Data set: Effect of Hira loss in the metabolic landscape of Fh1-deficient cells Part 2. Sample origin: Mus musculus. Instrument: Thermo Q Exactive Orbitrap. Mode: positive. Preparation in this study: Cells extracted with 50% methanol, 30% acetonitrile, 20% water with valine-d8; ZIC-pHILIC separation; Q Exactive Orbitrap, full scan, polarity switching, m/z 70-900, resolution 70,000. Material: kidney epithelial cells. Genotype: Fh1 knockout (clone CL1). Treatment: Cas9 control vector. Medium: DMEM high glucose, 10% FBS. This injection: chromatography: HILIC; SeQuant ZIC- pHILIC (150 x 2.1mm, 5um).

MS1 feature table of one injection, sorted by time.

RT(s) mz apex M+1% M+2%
705 166.086 1.9e5 - -
705 89.071 1.8e5 - -
705 293.084 1.7e5 - -
705 142.086 1.5e5 - -
706 203.053 8.5e5 - -
706 260.053 5.7e5 - -
706 86.060 5.7e5 - -
706 479.130 3.8e5 - -
706 244.079 3.7e5 - -
706 771.080 2.6e5 - -
706 232.093 2.5e5 - -
706 191.111 2.3e5 - -
706 216.066 2.1e5 - -
706 895.458 2.1e5 - -
706 170.129 1.4e5 - -
706 275.104 1.3e5 - -
707 184.067 1.3e6 - -
707 831.029 1.0e6 - -
707 120.066 6.9e5 - -
707 831.281 6.1e5 - -
707 315.080 3.8e5 - -
707 308.072 3.7e5 - -
707 767.027 3.6e5 - -
707 308.109 3.3e5 - -
707 311.090 2.6e5 - -
707 306.075 2.6e5 - -
707 160.097 2.4e5 - -
707 84.044 2.3e5 - -
707 97.040 2.2e5 - -
707 184.105 2.2e5 - -
707 564.358 1.9e5 - -
707 746.218 1.8e5 194 -
707 284.053 1.8e5 - -
707 233.059 1.8e5 - -
707 77.022 1.3e5 - -
708 258.110 1.2e6 - -
708 251.070 7.2e5 - -
708 212.105 6.8e5 - -
708 212.104 5.5e5 - -
708 270.148 4.8e5 - -
708 831.446 4.6e5 - -
708 507.152 3.9e5 - -
708 235.092 3.7e5 - -
708 106.050 3.4e5 - -
708 308.106 3.1e5 - -
708 404.236 2.5e5 - -
708 84.044 1.9e5 - -
708 537.166 1.4e5 - -
710 293.098 1.1e6 - -
710 315.059 5.4e5 - -
710 213.094 5.2e5 - -
710 746.300 5.0e5 - -
710 814.330 4.5e5 - -
710 767.102 3.3e5 - -
710 212.066 3.0e5 - -
710 519.127 2.7e5 - -
710 101.071 2.7e5 - -
710 767.412 2.6e5 - -
710 184.093 1.7e5 - -
710 234.025 1.7e5 - -
710 790.569 1.7e5 - -
710 394.189 1.4e5 - -
711 212.085 7.7e5 - -
711 212.087 7.2e5 - -
711 187.071 4.1e5 - -
711 395.109 3.3e5 - -
711 196.080 2.7e5 - -
711 171.076 2.3e5 - -
711 100.112 1.9e5 - -
711 221.138 1.8e5 - -
711 895.360 1.7e5 - -
711 212.124 1.6e5 - -
711 129.066 1.6e5 - -
711 618.323 1.5e5 - -
711 350.121 1.5e5 - -
711 167.107 1.2e5 - -
712 264.047 1.2e5 - -
713 132.077 9.7e5 - -
713 423.130 9.4e5 - -
713 422.036 7.3e5 - -
713 415.174 6.1e5 - -
713 168.065 5.4e5 - -
713 195.088 4.4e5 - -
713 814.238 4.1e5 - -
713 814.420 3.1e5 - -
713 187.080 2.9e5 - -
713 126.055 2.2e5 - -
713 158.096 1.2e5 - -
715 630.070 1.0e6 21 -
715 144.065 7.1e5 - -
715 405.009 6.4e5 - -
715 819.124 6.4e5 - -
715 814.146 4.6e5 - -
715 746.635 2.4e5 - -
715 895.561 1.6e5 - -
715 263.054 1.5e5 - -
715 224.128 1.4e5 - -
715 610.184 1.2e5 - -
716 831.531 3.1e5 - -
716 313.175 2.3e5 - -
